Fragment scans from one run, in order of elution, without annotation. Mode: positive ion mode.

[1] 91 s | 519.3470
strong (>30%): 460.2526 463.3038 507.3298
medium (5-30%): 104.1070 146.9816 314.2783 441.3209 458.3483 459.2471
weak (<5%): 86.0970 105.1116 147.9854 313.2747 315.1804 381.1849 400.3439 421.2193 501.3890 517.6823

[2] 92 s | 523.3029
strong (>30%): 184.0730 460.2512 519.3259
medium (5-30%): 185.0763 314.2791 459.2489 463.3055 507.3290 523.3019
weak (<5%): 146.9809 313.2757 441.3262 458.3478 505.3404 517.6873 518.3276 519.4100

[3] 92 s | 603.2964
strong (>30%): 533.2646 534.2946 592.3381
medium (5-30%): 409.2729 475.2211 518.3186
weak (<5%): 146.9839 184.0738 387.2900 459.2447 460.2522 507.3330 519.3331 523.3034 523.3696 545.3488 575.4075 590.4733 592.2695 592.4352

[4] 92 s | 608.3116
strong (>30%): 533.2630 534.2957 592.3387 608.3105
medium (5-30%): 409.2734 459.2436 475.2223 518.3258 523.3605 549.2332 592.4301 603.2987
weak (<5%): 162.9552 184.0729 369.2154 387.2885 418.2706 459.2618 463.3002 478.2581 519.3260 523.3013 544.3591 545.3342 545.3583 549.2483 575.4005 603.4786

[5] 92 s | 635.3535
strong (>30%): 533.2661 534.3014 592.3406 608.3132
medium (5-30%): 195.0355 387.2942 409.2740 459.2494 475.2237 518.3225 519.3253 523.3510 533.2944 549.2435 603.4782 616.1763 618.1861 618.4289 635.3577
weak (<5%): 184.0737 543.1979 545.3995 573.1840 603.2941 603.3701 603.4368 608.4393 608.4490

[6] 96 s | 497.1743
strong (>30%): 184.0741 185.0770 479.3342
medium (5-30%): 104.1083 105.1116 314.2791 478.3313
weak (<5%): 60.0841 86.0985 87.1014 125.0010 166.0636 258.1112 259.1150 313.2759 419.2581 420.2605

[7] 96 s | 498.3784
strong (>30%): 184.0744 185.0773 186.0788 480.3369
medium (5-30%): 104.1084 105.1115 315.2827 479.3339 496.7768
weak (<5%): 86.0982 106.1133 125.0006 166.0632 313.2767 314.2773 421.2641 478.3300

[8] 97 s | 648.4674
strong (>30%): 570.3560
medium (5-30%): 184.0737 552.3478 648.4695
weak (<5%): 568.5585 631.4475

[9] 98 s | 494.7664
strong (>30%): 459.2498
medium (5-30%): 165.0901 315.1833 316.1863 442.3247 450.1993 459.3326 459.3559
weak (<5%): 146.9844 210.1292 248.2118 313.2718 459.2048 459.3690

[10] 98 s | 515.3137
strong (>30%): 499.3495
medium (5-30%): 104.1087 184.0740 478.3304 481.3408 515.3129
weak (<5%): 162.9471 185.0778 186.0786 187.0802 240.1005 313.2749 316.9491 419.1915 419.2570 431.1861 442.3258 449.1973 459.2495 459.3532 475.2184 478.2594 479.3311

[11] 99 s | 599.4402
strong (>30%): 599.4396
medium (5-30%): 104.1084 496.3402 523.3592 581.4297
weak (<5%): 184.0736 185.0774 478.3275 505.3449 510.3531 515.3112 522.3589 554.3816 581.2584 581.3447 597.5399 597.5796

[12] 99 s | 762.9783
strong (>30%): 496.3421
medium (5-30%): 184.0742 478.3293 690.3732
weak (<5%): 104.1080 313.2729 515.3123 762.9799

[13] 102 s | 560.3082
strong (>30%): 512.4166 560.3126
medium (5-30%): 327.2035 495.3926 501.2404 543.3898
weak (<5%): 104.1089 162.9574 177.1118 221.1373 239.1492 261.2227 283.1767 305.2497 321.2128 403.2334 473.3458 504.2777 558.5463

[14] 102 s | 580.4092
strong (>30%): 522.3566
medium (5-30%): 184.0738 504.3463 560.3118 580.4097
weak (<5%): 104.1081 501.2394 512.4185 560.4179

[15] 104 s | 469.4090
strong (>30%): 283.1766 284.1806
medium (5-30%): 89.0612 177.1124 239.1512 429.3213 451.3633 452.3688
weak (<5%): 90.0645 133.0862 134.0898 178.1161 195.1217 221.1446 240.1541 407.3354 407.3532 424.3660

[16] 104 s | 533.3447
strong (>30%): 184.0742 522.3564
medium (5-30%): 339.2922 504.3490 533.3379
weak (<5%): 125.0010 163.0168 166.0635 258.1132 445.2771

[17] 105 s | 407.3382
strong (>30%): 239.1485 407.3411
medium (5-30%): 89.0614 155.0092
weak (<5%): 57.0737

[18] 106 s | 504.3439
strong (>30%): 339.2896 480.3099 504.3448
medium (5-30%): 308.2942 462.2977
weak (<5%): 86.0993 163.0148 181.0238 265.2539 338.2235 339.2525 419.2545 443.9937 445.2739

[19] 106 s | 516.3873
strong (>30%): 339.2916 480.3076 504.3480
medium (5-30%): 359.2122 445.2711 462.2946 499.3675 516.3907
weak (<5%): 163.0145 181.0220 247.2474 261.2246 309.2825 339.2524 407.3487 462.3303 480.3566 480.3925 502.7673 504.2682 504.3063

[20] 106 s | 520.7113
strong (>30%): 184.0744 339.2913 480.3109 504.3463
medium (5-30%): 359.2086 445.2745 462.3023 499.3634 502.3304 516.3959
weak (<5%): 104.1064 165.0878 265.2499 305.2505 308.2938 309.2776 407.3345 457.3052 461.2386 461.2647 462.3212 475.2217 480.2024 502.7747 504.2938 504.3930 516.3424 518.7068

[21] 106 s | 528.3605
strong (>30%): 524.3627
medium (5-30%): 184.0734 185.0762 186.0784 469.2907 506.3527 528.3630
weak (<5%): 104.1088 339.2906 341.2985 387.2898 504.3521 520.3392

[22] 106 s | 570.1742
strong (>30%): 524.3627 528.3622
medium (5-30%): 184.0733 469.2916 506.3531 511.1566 570.1698
weak (<5%): 104.1066 146.9817 161.0214 185.0771 186.0791 240.0983 313.2769 339.2921 341.2999 371.2307 387.2858 425.2621 478.3362 511.2819 522.7161 528.3081 552.3423

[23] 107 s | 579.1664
strong (>30%): 524.3627 528.3666 549.1573 570.1741 570.3551 579.1671
medium (5-30%): 184.0724 425.2711 433.1565 469.2950 506.3512 511.1653 511.2764 552.3394 570.4232
weak (<5%): 117.0123 279.1132 335.1718 365.3177 387.2905 504.3479 511.3553 519.2692 524.3116 528.1787 528.4484 560.3143 570.4656

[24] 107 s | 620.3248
strong (>30%): 620.3235
medium (5-30%): 504.2731 524.3629 549.1561 560.2996 570.1732 570.3539 579.1628
weak (<5%): 104.1084 184.0737 321.2135 339.2939 425.2643 445.2035 457.2003 469.2926 475.2156 501.2290 511.1609 511.2755 528.3646 549.1797 552.3417 570.3041 570.3872 570.4558 579.2737 618.3737

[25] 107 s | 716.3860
strong (>30%): 522.3562
medium (5-30%): 184.0735 620.3242 716.3862
weak (<5%): 104.1074 504.2785 504.3450 560.3054 570.3533 617.1808

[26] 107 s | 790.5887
strong (>30%): 522.3568 790.5900
medium (5-30%): 570.1705 591.3600 716.3839 764.2036
weak (<5%): 133.0868 177.1115 184.0733 221.1399 265.1650 309.1923 353.2175 485.2679 504.3455 524.3540 544.3438 547.3293 570.3535 616.1779 617.1804 620.3201 658.2338 674.1548 706.1738 764.3614 773.5636 788.0843

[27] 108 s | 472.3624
strong (>30%): 195.1230 363.3118
medium (5-30%): 315.1790 380.3388 455.3409 472.3648
weak (<5%): 149.0278 151.0963 177.1104 196.8346 305.2483 320.1984 322.2773 338.2153 363.2756 455.3222

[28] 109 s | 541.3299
strong (>30%): 184.0734 522.3575 525.3635
medium (5-30%): 104.1078 185.0759 258.1103 339.2884 457.1989 475.2152 504.3450 507.3565 523.3580
weak (<5%): 105.1107 240.1012 321.2127 328.2113 357.3023 363.3120 445.2729 463.2816 472.3716 504.2740 523.4268 538.6725

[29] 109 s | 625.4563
strong (>30%): 540.3659 541.3693 625.4559
medium (5-30%): 104.1086 184.0735 504.3466 525.3670
weak (<5%): 60.0860 185.0788 251.0030 321.2097 327.1977 339.2323 431.1101 445.2125 457.2147 475.2142 501.2274 507.3562 522.3533 522.3801 523.3610 538.6678 539.6946 540.4457 541.2141 541.4458 581.1890

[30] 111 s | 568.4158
strong (>30%): 184.0733 486.2691 503.2766 510.3575 545.3433 562.3448
medium (5-30%): 485.2617 568.4097
weak (<5%): 340.2924 465.2371 492.3468 502.2793 508.7693 509.1712 509.2682 560.5691 562.2194 562.4335

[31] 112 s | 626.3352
strong (>30%): 510.3585 545.3434 562.3426
medium (5-30%): 184.0731 485.2616 486.2710 492.3528 503.2416 503.2763 544.3377 568.1776 568.3402 568.4094 626.3427
weak (<5%): 104.1061 327.2917 346.0234 463.2297 507.2274 509.2593 509.2769 510.2906 510.3104 545.3857 562.2618 562.3925 566.3230 568.4346

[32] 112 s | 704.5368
strong (>30%): 658.5137
medium (5-30%): 459.2823 510.3559 617.1824 658.2283 704.5438
weak (<5%): 177.1131 184.0732 221.1400 415.2560 504.3116 505.3183 557.1643 558.1686 616.1755 641.4808

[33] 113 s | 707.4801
strong (>30%): 427.0127 445.0237 658.5131 704.5452
medium (5-30%): 324.9097 342.9195 459.2834 510.3563 513.2280 617.1780 658.2275 704.4274
weak (<5%): 146.8731 184.0747 232.9837 250.9957 269.0036 360.9276 425.6767 463.0366 492.3480 504.3122 505.3190 616.1859 647.1931 689.2409 704.2268 705.0143

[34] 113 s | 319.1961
strong (>30%): 319.1957
medium (5-30%): 217.0183 298.2758
weak (<5%): 56.9664 71.9547 151.0974 153.0211 171.0346 181.0596 185.0463 200.0723 217.1133 221.0777 236.1022 238.9995 274.9715 298.2458 298.3397

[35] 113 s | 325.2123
strong (>30%): 319.1952 325.2132
medium (5-30%): 217.0192
weak (<5%): 185.0492 239.0955 298.2359 298.2735 298.2925 318.1936 319.2632

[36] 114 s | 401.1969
strong (>30%): 319.1954 325.2112 401.1956
medium (5-30%): 217.0166 298.2743 337.2044 383.3156
weak (<5%): 267.1633 285.1741 289.0678 319.1634 324.1798 325.2795 325.2962 335.1884 351.2253 359.1886 360.2181 377.2296

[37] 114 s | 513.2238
strong (>30%): 184.0741 510.3549 513.2232
medium (5-30%): 232.9837 250.9936 319.1949 327.2898 492.3443
weak (<5%): 148.8888 166.0630 185.0771 186.0783 195.0384 258.1124 269.0058 337.2061 433.2740 495.3535 508.7444

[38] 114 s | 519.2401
strong (>30%): 510.3537 513.2213
medium (5-30%): 184.0737 217.0176 238.9998 250.9929 269.0034 319.1960 325.2127 337.2059 460.2532 492.3447 513.3673 519.2387
weak (<5%): 104.1063 146.8748 148.8881 186.0777 195.0372 232.9842 287.0159 314.2759 327.2900 459.2416 478.1912 495.3518 511.6118 513.2791

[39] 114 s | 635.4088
strong (>30%): 239.0008 325.2122 510.3566 513.2231 519.3261 635.4124
medium (5-30%): 217.0181 269.0039 319.1963 337.2075 460.2516 476.2161 492.3441 501.3924 513.3618 519.1772 519.2415 519.4060 519.4285 618.1829
weak (<5%): 184.0760 287.0125 327.3027 478.1934 511.5830 513.3896 573.1912 617.1623

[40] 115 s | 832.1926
strong (>30%): 656.1697 832.1899
medium (5-30%): 521.1404 594.1693 638.1600 663.4704 698.1781
weak (<5%): 445.2672 498.1497 504.3556 510.3542 513.2211 519.2381 519.3257 532.3383 535.1513 579.1470 582.1768 593.1575 612.1816 626.1622 635.1865 635.4136 635.4632 644.1697 663.1699 698.4079 829.5594

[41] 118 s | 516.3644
strong (>30%): 457.2895 492.3469 516.3651
medium (5-30%): 161.0171 383.3277 448.9986
weak (<5%): 86.0922 104.1064 163.0200 195.0338 251.1962 307.1112 327.2840 363.1708 408.9894 413.2675 433.2651 436.2294 436.2397 448.9719 475.2926 475.3121 490.7874 492.2775 499.3777 508.3589 508.3748 508.3939

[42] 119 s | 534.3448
strong (>30%): 473.2643 532.3378 534.3448
medium (5-30%): 327.2895 475.2680
weak (<5%): 104.1079 146.9819 429.2381 474.2665 530.6553

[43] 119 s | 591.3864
strong (>30%): 570.4593 575.4105
medium (5-30%): 371.2279 511.2830 512.3623 548.3746 553.4338 591.3861
weak (<5%): 59.0634 184.0768 283.1758 327.1991 371.1987 473.2721 474.2676 494.3479 533.3487 548.3102 570.3529 575.1159 575.4768

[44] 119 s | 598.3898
strong (>30%): 570.4592 575.4120 591.3873
medium (5-30%): 184.0718 371.2256 512.3538 533.3414 548.3665 570.1603 598.3864
weak (<5%): 435.2445 473.2672 474.2574 474.2788 511.2759 512.3342 512.3752 538.3409 548.3105 553.4328 570.3454 570.3680 570.5053 573.4449 575.1436 591.2845 591.3190 591.4685

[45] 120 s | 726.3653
strong (>30%): 532.3386 570.4557 575.4137 591.3879 598.3871
medium (5-30%): 184.0735 371.2242 435.2458 473.2648 511.2785 512.3531 512.3714 538.3466 548.3630 553.4515 570.3468 591.3500 616.1750 726.3679
weak (<5%): 104.1074 531.1158 533.3394 548.3128 568.6449 570.5047 591.2997 598.4871 603.1881

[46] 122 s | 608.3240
strong (>30%): 531.3877 608.3251
medium (5-30%): 492.2769 531.2764 548.3028
weak (<5%): 104.1079 162.9472 180.9592 307.1171 327.2110 397.2008 411.1835 433.2038 445.2039 463.2151 472.2902 489.2303 509.4043 526.4288 531.1756 532.3443 606.4041

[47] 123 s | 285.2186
strong (>30%): 145.1003 243.1743 285.2223
medium (5-30%): 57.0739 91.0545 97.0670 130.1578 133.1004 141.0691 147.1159 156.1377 169.0999 187.1467 225.1626 243.1336 267.2110
weak (<5%): 71.0870 74.0965 105.0714 121.1002 131.0843 142.0867 143.0851 155.0843 165.1262 173.1336 199.0272 227.1785

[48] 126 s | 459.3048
strong (>30%): 459.3088
medium (5-30%): 195.0371 348.2864
weak (<5%): 59.0632 165.0895 222.1029 236.0403 263.1422 265.1677 313.2543 313.2731 330.0228 348.3046 441.3391 441.3731

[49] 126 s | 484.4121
strong (>30%): 284.1779 285.1804 459.3071 484.4104
medium (5-30%): 177.1114 283.1748 348.2839 459.2456 467.3863
weak (<5%): 89.0614 90.0644 91.0652 133.0835 135.0928 151.1019 178.1149 179.1175 196.1213 225.0599 239.1478 284.2851 348.2385 371.1938 401.2070 441.3523 459.1997 459.3950 482.8552

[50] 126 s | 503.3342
strong (>30%): 284.1795 285.1804 459.3107 484.4146 503.3332
medium (5-30%): 195.0358 283.1765 459.3428 467.3814 484.3690
weak (<5%): 59.0655 177.1122 179.1203 217.0208 309.0363 313.1264 348.3027 358.0661 369.2101 426.3320 428.2827 441.2502 443.1947 459.2378 459.2652 484.1310 484.2153 484.3346

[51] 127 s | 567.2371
strong (>30%): 59.0631 484.4145 503.3363 567.2371
medium (5-30%): 195.0361 284.1816 285.1777 372.0561 373.0588 459.3087 467.3845 509.3016
weak (<5%): 196.0398 283.1750 373.1900 459.2000 459.2206 459.2347 462.0079 484.1160 484.3287 485.1252 503.0786 503.1653 503.2357 503.2849 503.3944 503.4279

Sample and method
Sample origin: Mus musculus
Material: plasma
Treatment: Mediterranean diet (maternal)
Time: 10.4 months of age
Method: QTOF positive mode
Study: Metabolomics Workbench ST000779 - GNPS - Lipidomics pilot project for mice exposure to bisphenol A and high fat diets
